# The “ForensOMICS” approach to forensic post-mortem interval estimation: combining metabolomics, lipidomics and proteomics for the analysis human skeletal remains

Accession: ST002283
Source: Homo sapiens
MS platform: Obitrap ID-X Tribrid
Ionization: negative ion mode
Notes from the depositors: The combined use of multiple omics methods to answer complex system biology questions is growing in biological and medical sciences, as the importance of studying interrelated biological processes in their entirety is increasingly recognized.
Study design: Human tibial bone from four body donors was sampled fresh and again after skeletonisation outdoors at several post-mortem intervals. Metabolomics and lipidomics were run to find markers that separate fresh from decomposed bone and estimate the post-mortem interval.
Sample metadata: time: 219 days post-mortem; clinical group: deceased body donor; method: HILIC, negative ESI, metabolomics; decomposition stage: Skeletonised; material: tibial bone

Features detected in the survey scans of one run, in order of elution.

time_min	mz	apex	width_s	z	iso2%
7.12	446.375	9.6e4	6	1	37
7.12	456.404	8.7e4	6	1	-
7.12	546.464	8.3e4	6	1	-
7.12	463.326	6.4e4	21	-	-
7.12	739.534	4.5e4	8	1	-
7.12	608.319	3.9e4	15	-	-
7.12	498.347	3.7e4	10	-	-
7.12	612.388	3.7e4	20	-	-
7.12	607.511	3.0e4	10	-	-
7.12	377.299	2.8e4	10	-	-
7.13	494.358	1.6e5	20	1	-
7.13	688.389	1.4e5	70	1	-
7.13	590.489	1.4e5	9	-	-
7.13	544.311	1.3e5	146	-	-
7.13	714.502	1.2e5	7	-	-
7.13	675.387	1.0e5	56	-	-
7.13	643.374	7.1e4	59	-	-
7.13	884.734	6.7e4	5	1	-
7.13	473.394	6.2e4	5	-	-
7.13	622.469	6.1e4	6	1	38
7.13	932.682	5.9e4	4	-	-
7.13	491.400	5.3e4	41	-	-
7.13	573.483	5.3e4	6	-	-
7.13	561.302	4.9e4	11	-	-
7.13	534.282	4.6e4	8	1	56
7.13	649.488	4.4e4	4	-	-
7.13	807.426	4.2e4	5	-	-
7.13	411.268	4.0e4	31	-	-
7.13	771.588	3.6e4	7	-	-
7.13	489.342	3.5e4	11	-	-
7.13	1158.700	3.5e4	3	-	-
7.13	670.470	3.4e4	5	-	-
7.13	586.324	3.2e4	7	-	-
7.13	585.483	3.1e4	6	-	-
7.13	572.341	3.0e4	26	-	-
7.13	791.404	2.8e4	8	-	-
7.13	520.391	2.8e4	13	-	-
7.13	732.568	2.7e4	3	-	-
7.14	416.282	1.1e5	11	1	-
7.14	686.427	1.0e5	22	-	-
7.14	600.373	6.7e4	64	-	-
7.14	618.351	5.0e4	30	-	-
7.14	904.613	4.2e4	4	1	-
7.14	438.287	3.1e4	13	-	-
7.15	489.285	4.0e4	9	-	-
7.15	611.381	3.3e4	17	-	-
7.15	700.410	2.9e4	38	-	-
7.15	656.821	2.9e4	24	-	-
7.15	796.594	2.8e4	10	-	-
7.15	617.508	9.1e4	9	-	-
7.15	649.370	7.3e4	79	-	-
7.15	700.485	7.2e4	6	-	-
7.15	511.174	6.9e4	129	1	-
7.15	644.379	6.3e4	11	-	-
7.15	527.287	6.2e4	9	1	-
7.15	793.601	5.6e4	6	-	-
7.15	782.611	5.5e4	6	1	-
7.15	676.391	5.2e4	26	-	-
7.15	599.327	4.8e4	38	1	-
7.15	545.313	4.8e4	46	-	-
7.15	683.311	4.1e4	13	-	-
7.15	616.505	4.1e4	8	-	-
7.15	583.213	3.8e4	15	1	-
7.15	459.346	3.4e4	9	-	-
7.15	1157.698	3.1e4	3	-	-
7.15	783.573	3.1e4	5	-	-
7.15	746.575	2.9e4	7	-	-
7.16	617.352	1.5e5	22	-	-
7.16	451.309	1.4e5	59	-	-
7.16	697.408	5.5e4	20	1	-
7.16	715.505	5.0e4	7	-	-
7.16	637.321	4.9e4	13	-	-
7.16	634.504	4.7e4	7	-	-
7.16	559.305	4.7e4	9	1	-
7.16	774.375	4.3e4	30	-	-
7.16	422.111	4.1e4	9	-	-
7.16	770.582	4.0e4	5	-	-
7.16	477.341	3.7e4	20	-	-
7.16	627.537	3.6e4	7	-	-
7.16	1150.732	3.5e4	7	-	-
7.16	559.507	3.4e4	8	-	-
7.16	1149.728	2.9e4	8	-	-
7.16	708.524	2.9e4	15	-	-
7.17	772.374	1.0e5	54	-	-
7.17	730.327	6.6e4	12	-	-
7.17	1123.714	6.4e4	7	1	54
7.17	687.430	4.4e4	19	-	-
7.17	494.150	3.9e4	12	-	-
7.17	384.872	3.5e4	15	-	-
7.17	655.361	3.4e4	13	-	-
7.17	643.524	3.2e4	3	-	-
7.18	536.197	4.5e4	55	-	-
7.18	685.340	3.5e4	16	-	-
7.18	651.368	3.1e4	32	-	-
7.18	808.422	2.9e4	5	-	-
7.19	439.352	4.8e4	26	-	-
7.19	587.435	4.7e4	5	-	-
7.19	727.435	3.7e4	3	-	-
7.19	601.376	3.3e4	22	-	-
7.19	753.511	2.9e4	5	-	-
7.19	718.363	2.9e4	24	-	-
7.19	668.506	2.9e4	12	-	-
7.19	1133.743	2.8e4	8	-	-
7.20	727.387	6.6e4	20	1	-
7.20	788.585	6.2e4	5	-	-
7.20	817.576	3.2e4	10	-	-
7.20	697.574	2.8e4	3	-	-
7.20	790.403	2.8e4	32	-	-
7.20	500.850	2.7e4	38	-	-
7.20	516.836	2.7e4	22	-	-
7.21	630.471	9.3e4	6	1	-
7.21	654.529	3.4e4	4	1	-
7.22	705.438	8.4e4	5	1	-
7.22	676.559	5.5e4	8	1	-
7.22	676.524	5.3e4	4	-	-
7.23	649.542	6.5e4	6	-	-
7.23	723.479	6.5e4	5	1	-
7.24	648.368	1.4e5	83	-	-
7.24	696.460	1.3e5	6	1	37
7.24	690.505	1.2e5	8	1	-
7.24	489.393	1.0e5	8	-	-
7.24	675.542	9.5e4	5	-	-
7.24	816.573	7.5e4	6	-	-
7.24	794.610	6.0e4	10	-	-
7.24	747.426	5.0e4	19	1	-
7.24	991.959	4.4e4	4	1	-
7.24	755.350	3.7e4	19	-	-
7.24	789.588	3.6e4	6	-	-
7.24	771.611	2.9e4	4	-	-
7.24	532.456	2.8e4	7	-	-
7.25	888.620	1.3e5	5	1	26
7.25	680.526	1.2e5	5	1	-
7.25	899.788	8.0e4	5	1	37
7.25	963.622	5.8e4	9	1	-
7.25	703.537	5.5e4	6	1	29
7.25	723.590	5.4e4	9	-	-
7.25	919.596	5.0e4	8	1	-
7.25	700.443	5.0e4	8	-	-
7.25	799.554	4.2e4	4	-	-
7.25	693.421	4.1e4	4	-	-
7.25	553.435	3.9e4	7	-	-
7.25	752.566	2.9e4	5	-	-
7.25	832.564	2.9e4	14	-	-
7.25	781.565	2.7e4	23	-	-
7.26	636.480	9.5e4	5	1	-
7.26	699.438	6.8e4	6	-	-
7.26	774.547	6.5e4	7	-	-
7.26	767.425	5.6e4	5	-	-
7.26	835.411	3.2e4	6	-	-
7.27	631.450	1.3e5	6	1	-
7.27	605.508	9.9e4	5	-	-
7.27	625.433	3.4e4	5	-	-
7.27	621.421	3.3e4	6	-	-
7.27	761.409	3.2e4	7	1	-
7.27	699.590	3.2e4	8	-	-
7.27	580.450	3.1e4	8	-	-
7.27	655.459	2.8e4	5	-	-
7.28	607.504	7.7e4	6	-	-
7.28	531.453	7.4e4	6	-	-
7.28	682.521	5.7e4	6	1	-
7.28	1018.971	3.8e4	4	-	-
7.28	795.617	3.3e4	5	-	-
7.29	823.606	1.4e5	8	1	47
7.29	631.524	1.1e5	7	1	-
7.29	773.543	8.0e4	8	-	-
7.29	914.744	5.8e4	5	1	-
7.29	850.623	2.7e4	8	-	-
7.30	712.480	1.5e5	5	1	-
7.30	666.490	1.4e5	5	1	-
7.30	467.445	7.2e4	6	-	-
7.30	637.513	5.4e4	5	-	-
7.30	947.610	5.3e4	7	-	-
7.30	768.596	5.0e4	7	1	-
7.30	642.528	4.6e4	4	-	-
7.30	901.622	3.7e4	7	-	-
7.31	552.497	1.0e5	5	1	-
7.31	556.492	8.5e4	4	1	-
7.31	638.453	8.2e4	5	1	30
7.31	490.398	4.8e4	12	-	-
7.31	870.718	3.9e4	5	-	-
7.31	674.393	2.8e4	12	-	-
7.32	868.574	8.9e4	5	1	-
7.32	546.464	3.3e4	6	-	-
7.33	797.590	1.2e5	8	1	37
7.33	808.622	9.9e4	8	-	-
7.33	1019.609	5.5e4	6	1	-
7.33	573.483	3.3e4	11	-	-
7.33	658.366	3.3e4	61	-	-
7.33	941.594	3.0e4	6	-	-
7.33	936.561	3.0e4	3	-	-
7.33	922.597	2.9e4	9	-	-
7.34	770.492	1.3e5	5	1	-
7.34	790.558	1.1e5	5	1	37
7.34	1032.755	5.5e4	5	-	-
7.34	849.574	5.3e4	5	1	-
7.34	903.748	4.1e4	5	-	-
7.34	441.279	3.7e4	46	-	-
7.34	377.299	3.0e4	4	-	-
7.34	948.613	2.8e4	8	-	-
7.34	665.472	2.8e4	5	-	-
